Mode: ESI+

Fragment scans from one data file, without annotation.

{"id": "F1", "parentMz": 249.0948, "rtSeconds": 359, "mz": [146.0793, 173.0749, 175.0905, 193.1012, 202.0732, 204.0889, 220.0837, 249.0948], "intensity": [76, 74, 999, 38, 342, 121, 880, 477]}

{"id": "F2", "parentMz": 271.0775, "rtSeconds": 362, "mz": [90.9185, 161.0159, 221.0815, 239.0918, 271.0775], "intensity": [11, 11, 15, 79, 999]}

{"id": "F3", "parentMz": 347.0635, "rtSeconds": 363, "mz": [75.0550, 98.9754, 111.0087, 116.9861, 134.9966, 144.1446, 158.1097, 180.1387, 222.9520, 227.0776, 303.0234, 323.0637, 341.0741, 347.0634], "intensity": [52, 575, 57, 612, 258, 73, 66, 60, 66, 69, 132, 252, 341, 999]}

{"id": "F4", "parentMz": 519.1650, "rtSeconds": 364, "mz": [271.0775], "intensity": [999]}

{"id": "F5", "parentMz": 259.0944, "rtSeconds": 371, "mz": [259.0945], "intensity": [999]}

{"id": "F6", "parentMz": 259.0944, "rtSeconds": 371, "mz": [259.0945], "intensity": [999]}

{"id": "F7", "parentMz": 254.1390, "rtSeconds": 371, "mz": [83.0088, 98.9755, 116.9859, 124.1460, 132.1539, 134.9967, 158.9965, 177.0073, 178.0941, 191.1070, 195.0181, 213.0898, 219.1021, 254.1394], "intensity": [43, 250, 302, 51, 52, 211, 54, 647, 49, 834, 402, 61, 999, 212]}

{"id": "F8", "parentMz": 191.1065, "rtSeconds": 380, "mz": [98.9754, 116.9860, 117.0700, 134.9966, 145.1013, 153.0071], "intensity": [999, 801, 66, 414, 38, 52]}

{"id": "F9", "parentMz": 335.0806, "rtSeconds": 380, "mz": [94.8853, 98.9757, 116.9860, 124.0634, 158.0600, 175.0435, 175.0860, 190.0867, 193.0538, 203.0815, 211.0648, 218.0815, 219.8416, 249.0799, 267.0897, 293.0698], "intensity": [73, 88, 142, 137, 123, 84, 135, 111, 999, 323, 308, 306, 85, 97, 130, 180]}

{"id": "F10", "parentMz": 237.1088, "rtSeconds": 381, "mz": [98.9753, 116.9857, 132.9580, 134.9964, 150.9686, 173.9608, 177.0069, 191.9713, 195.0173, 205.9871, 209.9819, 214.9875, 237.1095], "intensity": [71, 63, 117, 59, 238, 43, 90, 999, 60, 59, 386, 45, 57]}

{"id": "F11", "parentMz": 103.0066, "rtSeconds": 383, "mz": [88.9910, 96.8812], "intensity": [999, 723]}

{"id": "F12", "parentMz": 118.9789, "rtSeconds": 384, "mz": [84.9562, 91.0543, 102.0550, 104.9633], "intensity": [119, 999, 770, 229]}

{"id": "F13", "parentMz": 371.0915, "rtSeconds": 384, "mz": [103.9105, 159.0124, 275.8766, 287.2695, 312.1325, 354.1193, 357.0765], "intensity": [144, 188, 162, 166, 165, 162, 999]}

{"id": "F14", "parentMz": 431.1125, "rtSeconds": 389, "mz": [137.1013, 186.1797, 198.0441, 248.9293, 307.2486, 313.0857, 331.0972, 349.1078, 357.0754], "intensity": [188, 242, 263, 224, 213, 503, 999, 297, 286]}

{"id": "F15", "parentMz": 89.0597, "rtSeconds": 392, "mz": [78.8080, 89.0598], "intensity": [23, 999]}

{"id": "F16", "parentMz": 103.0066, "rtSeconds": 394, "mz": [88.9911], "intensity": [999]}

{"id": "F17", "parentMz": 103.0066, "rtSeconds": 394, "mz": [88.9911], "intensity": [999]}

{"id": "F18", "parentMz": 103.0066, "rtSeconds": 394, "mz": [88.9911], "intensity": [999]}

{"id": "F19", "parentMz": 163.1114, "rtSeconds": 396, "mz": [98.9754, 116.9860, 134.9965], "intensity": [999, 471, 134]}

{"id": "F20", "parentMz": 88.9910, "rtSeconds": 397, "mz": [78.5411, 80.0413, 82.0131], "intensity": [878, 976, 999]}

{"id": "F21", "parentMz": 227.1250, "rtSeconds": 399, "mz": [98.9755, 102.9684, 116.9861, 120.9790, 134.9966, 138.9895, 149.0119, 152.9693, 153.0068, 157.0002, 162.0058, 167.0704, 213.0207], "intensity": [538, 777, 817, 999, 539, 627, 40, 47, 62, 116, 31, 170, 32]}

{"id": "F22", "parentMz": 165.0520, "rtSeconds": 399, "mz": [98.9754, 100.9716, 100.9797, 101.0085, 116.9860, 118.9821, 118.9902, 119.0191, 133.0347, 134.9966, 136.9927, 137.0007, 137.0296, 150.9688, 151.0451, 155.0034, 155.0114], "intensity": [280, 419, 278, 96, 289, 454, 289, 999, 147, 272, 462, 221, 383, 41, 125, 83, 33]}

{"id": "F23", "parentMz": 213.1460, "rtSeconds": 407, "mz": [98.9754, 102.9683, 116.9860, 120.9788, 131.0016, 134.9587, 134.9966, 138.9896, 146.9588, 149.0120, 152.9693, 164.9694, 166.9849, 181.0003, 184.9955, 198.9886, 199.0105, 213.1463], "intensity": [60, 44, 77, 43, 9, 29, 55, 38, 20, 51, 24, 18, 182, 37, 29, 8, 18, 999]}

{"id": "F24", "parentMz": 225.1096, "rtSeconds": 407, "mz": [98.9755, 100.9715, 100.9797, 116.9860, 118.9821, 118.9902, 134.9967, 136.9926, 137.0010, 158.9970, 177.0070, 179.0031, 179.0117, 192.9749, 195.0181, 197.0141, 197.0224, 225.1098], "intensity": [999, 902, 406, 910, 400, 332, 482, 455, 148, 79, 260, 450, 593, 274, 258, 108, 452, 861]}

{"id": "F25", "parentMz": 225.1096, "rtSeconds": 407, "mz": [98.9755, 100.9715, 100.9797, 116.9860, 118.9821, 118.9902, 134.9967, 136.9926, 137.0010, 158.9970, 177.0070, 179.0031, 179.0117, 192.9749, 195.0181, 197.0141, 197.0224, 225.1098], "intensity": [999, 902, 406, 910, 400, 332, 482, 455, 148, 79, 260, 450, 593, 274, 258, 108, 452, 861]}

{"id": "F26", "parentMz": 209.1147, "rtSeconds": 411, "mz": [98.9755, 116.9861, 134.9966, 140.0020, 149.0123, 152.9693, 153.0071, 158.0126], "intensity": [923, 999, 763, 34, 42, 47, 120, 36]}

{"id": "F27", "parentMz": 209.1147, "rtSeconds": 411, "mz": [98.9755, 116.9861, 134.9966, 140.0020, 149.0123, 152.9693, 153.0071, 158.0126], "intensity": [923, 999, 763, 34, 42, 47, 120, 36]}

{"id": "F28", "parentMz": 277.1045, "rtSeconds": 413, "mz": [78.0202, 150.0788, 193.0773, 220.0905, 233.9648, 234.9684, 235.1693, 250.2372, 277.1048], "intensity": [16, 61, 17, 17, 30, 197, 20, 19, 999]}

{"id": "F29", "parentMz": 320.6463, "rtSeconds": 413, "mz": [175.0864, 195.0650, 196.0682, 254.1382, 255.1416, 274.9748, 292.9852], "intensity": [180, 999, 71, 504, 54, 89, 85]}

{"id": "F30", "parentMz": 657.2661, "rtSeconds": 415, "mz": [195.0655, 196.0683, 209.0819, 236.1285, 245.7367, 271.7299, 281.1295, 340.1417, 372.1685, 389.1701, 448.1952, 449.1989, 450.2027, 540.4597, 584.2369, 585.2399, 657.2603], "intensity": [750, 49, 40, 36, 31, 40, 56, 61, 63, 68, 141, 155, 298, 33, 999, 187, 250]}
